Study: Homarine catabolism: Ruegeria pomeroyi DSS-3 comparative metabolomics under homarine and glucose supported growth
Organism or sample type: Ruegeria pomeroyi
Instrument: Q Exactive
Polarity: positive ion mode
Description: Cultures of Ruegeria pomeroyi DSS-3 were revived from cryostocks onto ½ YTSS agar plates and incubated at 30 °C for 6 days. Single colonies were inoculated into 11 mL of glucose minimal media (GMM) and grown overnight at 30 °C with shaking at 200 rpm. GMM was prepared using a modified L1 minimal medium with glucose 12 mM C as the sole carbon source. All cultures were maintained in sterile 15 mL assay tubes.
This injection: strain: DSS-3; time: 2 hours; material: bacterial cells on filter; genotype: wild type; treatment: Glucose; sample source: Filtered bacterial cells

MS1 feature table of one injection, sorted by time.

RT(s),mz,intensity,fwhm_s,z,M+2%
246,132.0445,3.8e4,8,-,-
246,163.0945,3.7e4,8,-,-
246,150.0883,3.2e4,9,-,-
246,163.1169,3.0e4,7,-,-
246,136.1061,2.9e4,6,-,-
246,225.1172,1.8e4,4,-,-
246,135.0665,1.8e4,15,-,-
246,131.1564,1.7e4,8,-,-
247,144.1747,8.2e4,12,-,-
247,182.1342,2.7e4,9,-,-
248,230.2478,8.6e4,57,-,-
248,222.1489,1.9e4,147,-,-
248,183.1017,1.6e4,31,-,-
250,172.0969,2.4e4,37,-,-
250,121.0889,1.7e4,139,-,-
253,125.0824,6.7e4,51,-,-
253,315.3007,4.4e4,117,-,-
253,136.0870,3.8e4,5,-,-
253,149.0822,3.1e4,8,-,-
253,150.1027,2.3e4,13,-,-
253,150.0775,2.2e4,21,-,-
253,234.0671,2.0e4,29,-,-
254,97.9918,1.7e4,58,-,-
258,231.2513,1.7e4,23,-,-
261,211.1078,1.7e4,84,-,-
261,242.1581,1.5e4,7,-,-
263,107.9672,6.2e4,27,-,-
263,268.1544,1.5e4,126,-,-
264,135.0966,6.0e4,43,1,-
265,148.9935,1.6e4,22,-,-
265,353.3526,1.5e4,22,-,-
266,162.0762,7.6e4,34,-,-
266,319.0547,3.1e4,27,-,-
267,182.1086,1.9e4,22,-,-
267,358.2015,1.6e4,10,-,-
268,134.0904,2.9e4,35,-,-
268,151.0915,1.7e4,39,-,-
271,129.1024,1.9e4,19,-,-
272,212.1646,1.5e4,26,-,-
272,354.3368,1.5e4,16,-,-
273,113.1077,1.6e4,16,-,-
274,165.0739,2.5e4,43,-,-
274,123.9410,1.7e4,23,-,-
275,377.1455,3.6e4,38,-,-
275,421.1088,1.7e4,18,-,-
275,244.1909,1.6e4,67,-,-
276,181.1020,1.1e5,38,-,-
276,242.1583,1.6e4,25,-,-
276,343.1540,1.5e4,23,-,-
277,405.1351,5.8e4,43,-,-
277,112.0621,3.8e4,24,-,-
277,220.1180,1.8e4,31,-,-
277,227.2553,1.7e4,12,-,-
278,115.0869,4.8e4,15,-,-
279,382.1497,1.9e4,36,-,-
279,371.3268,1.8e4,110,-,-
279,133.0840,1.6e4,36,-,-
279,96.0561,1.5e4,18,-,-
280,258.2793,2.2e4,45,-,-
280,151.1230,1.7e4,17,-,-
280,191.1643,1.6e4,146,-,-
280,385.1579,1.6e4,43,-,-
280,408.3683,1.6e4,8,-,-
280,246.2429,1.5e4,46,-,-
280,547.9155,1.5e4,63,-,-
281,423.1826,1.9e4,19,-,-
281,286.2124,1.6e4,48,-,-
281,273.2537,1.6e4,27,-,-
281,272.2583,1.6e4,27,-,-
282,105.0451,6.3e4,220,-,-
282,167.1068,1.7e4,157,-,-
283,156.1384,2.3e4,59,-,-
283,126.0551,1.5e4,10,-,-
284,243.2068,3.3e4,122,-,-
284,170.0597,3.1e4,19,-,-
284,124.0952,1.5e4,11,-,-
285,383.2176,1.5e4,113,-,-
287,302.1473,1.7e4,15,-,-
287,367.3319,1.6e4,88,-,-
287,199.1805,1.5e4,37,-,-
288,537.1661,3.0e4,57,-,-
288,380.3370,1.6e4,103,-,-
288,257.1499,1.6e4,8,-,-
288,104.1075,1.6e4,20,-,-
288,124.0395,1.6e4,24,-,-
289,133.0635,2.3e4,22,-,-
289,89.0603,1.7e4,75,-,-
289,123.1171,1.6e4,104,-,-
289,227.2536,1.6e4,41,-,-
289,240.1705,1.5e4,21,-,-
290,165.1469,2.4e4,77,-,-
290,285.2003,2.3e4,33,-,-
290,538.1635,1.9e4,120,-,-
290,220.1698,1.7e4,43,-,-
290,366.3729,1.6e4,33,-,-
290,202.2167,1.5e4,89,-,-
291,212.0786,9.1e4,20,-,-
291,125.0824,6.3e4,43,-,-
291,479.1922,4.4e4,27,-,-
291,346.0813,2.7e4,30,-,-
291,152.1071,2.0e4,156,-,-
291,227.1635,1.9e4,9,-,-
291,266.9704,1.6e4,29,-,-
291,149.0823,1.6e4,7,-,-
292,350.3265,1.8e4,80,-,-
292,152.0707,1.6e4,6,-,-
292,398.3741,1.6e4,41,-,-
292,94.0531,1.6e4,52,-,-
292,278.2026,1.5e4,50,-,-
292,134.1177,2.2e4,30,-,-
292,148.0951,2.1e4,26,-,-
292,372.0777,1.7e4,31,-,-
292,423.1832,1.5e4,7,-,-
293,107.0859,2.1e4,24,-,-
293,218.2116,2.0e4,43,-,-
293,227.2496,1.6e4,24,-,-
293,108.0562,1.6e4,105,-,-
293,237.1961,1.5e4,51,-,-
294,125.0963,1.7e4,51,-,-
294,309.1302,1.6e4,11,-,-
294,227.1544,1.6e4,16,-,-
294,284.2947,1.5e4,44,-,-
295,273.0892,1.3e5,32,-,-
295,257.1132,4.6e4,17,-,-
295,392.2878,2.0e4,15,-,-
295,272.2583,1.9e4,25,-,-
295,164.1071,1.7e4,11,-,-
295,115.1232,1.6e4,16,-,-
296,61.0485,2.1e4,17,-,-
296,225.1962,2.1e4,7,-,-
296,269.2452,1.9e4,30,-,-
296,275.1034,1.7e4,18,-,-
296,371.3632,1.7e4,19,-,-
296,300.2895,1.5e4,11,-,-
297,73.0768,1.1e5,95,-,-
297,144.1384,9.4e4,28,1,-
297,330.0598,2.8e4,38,-,-
297,320.1704,2.2e4,22,-,-
297,150.1026,1.6e4,33,-,-
298,80.0501,4.8e4,7,-,-
298,139.0502,3.2e4,22,-,-
298,340.3486,2.0e4,12,-,-
298,159.0765,1.7e4,62,-,-
298,468.3898,1.5e4,12,-,-
298,150.0915,1.5e4,40,-,-
299,95.0245,1.6e5,173,-,-
299,137.0590,6.2e4,26,-,-
300,332.1856,2.5e4,126,-,-
300,383.2175,1.7e4,13,-,-
300,274.0923,1.6e4,11,-,-
301,245.0882,2.1e4,24,-,-
301,117.1026,1.6e4,42,-,-
301,186.1125,1.5e4,6,-,-
301,198.1126,1.5e4,12,-,-
302,102.1282,2.2e4,42,-,-
302,353.3529,1.5e4,16,-,-
302,131.1181,1.5e4,19,-,-
303,420.3319,2.4e4,129,-,-
303,96.0561,2.1e4,40,-,-
303,67.0298,2.1e4,69,-,-
304,141.0470,3.7e4,27,-,-
304,119.0355,2.9e4,29,-,-
304,199.1694,2.0e4,37,-,-
304,146.0813,1.7e4,6,-,-
305,227.2006,1.5e4,106,-,-
305,99.0446,1.5e4,16,-,-
306,185.1286,2.0e4,36,-,-
306,105.0696,1.6e4,29,-,-
307,69.0455,3.4e4,53,-,-
307,112.1124,2.4e4,132,-,-
307,259.1474,2.3e4,26,-,-
307,152.0820,1.8e4,24,-,-
307,84.0450,1.5e4,38,-,-
309,151.1230,1.8e4,36,-,-
309,188.1282,1.7e4,45,-,-
309,166.0646,1.7e4,16,-,-
309,97.9919,1.5e4,10,-,-
309,100.0762,1.5e5,30,-,-
309,330.2638,1.7e4,38,-,-
309,183.1017,1.6e4,20,-,-
310,244.0637,2.5e4,37,-,-
310,296.0459,2.0e4,21,-,-
310,478.8648,1.5e4,17,-,-
311,355.3682,1.9e4,58,-,-
311,350.3264,1.9e4,38,-,-
311,367.0942,1.5e4,23,-,-
312,169.1224,1.5e4,43,-,-
313,123.0807,2.8e4,37,-,-
313,140.9593,2.1e4,43,-,-
313,207.1129,2.1e4,33,-,-
314,186.2217,2.3e4,62,-,-
314,182.1024,1.9e4,28,-,-
314,365.3165,1.6e4,46,-,-
314,186.1854,1.6e4,46,-,-
315,128.1312,1.5e5,12,-,-
316,149.0598,2.9e4,41,-,-
316,244.1908,1.7e4,30,-,-
316,111.0808,1.6e4,37,-,-
317,237.0870,1.5e4,16,-,-
318,103.0547,1.1e5,31,-,-
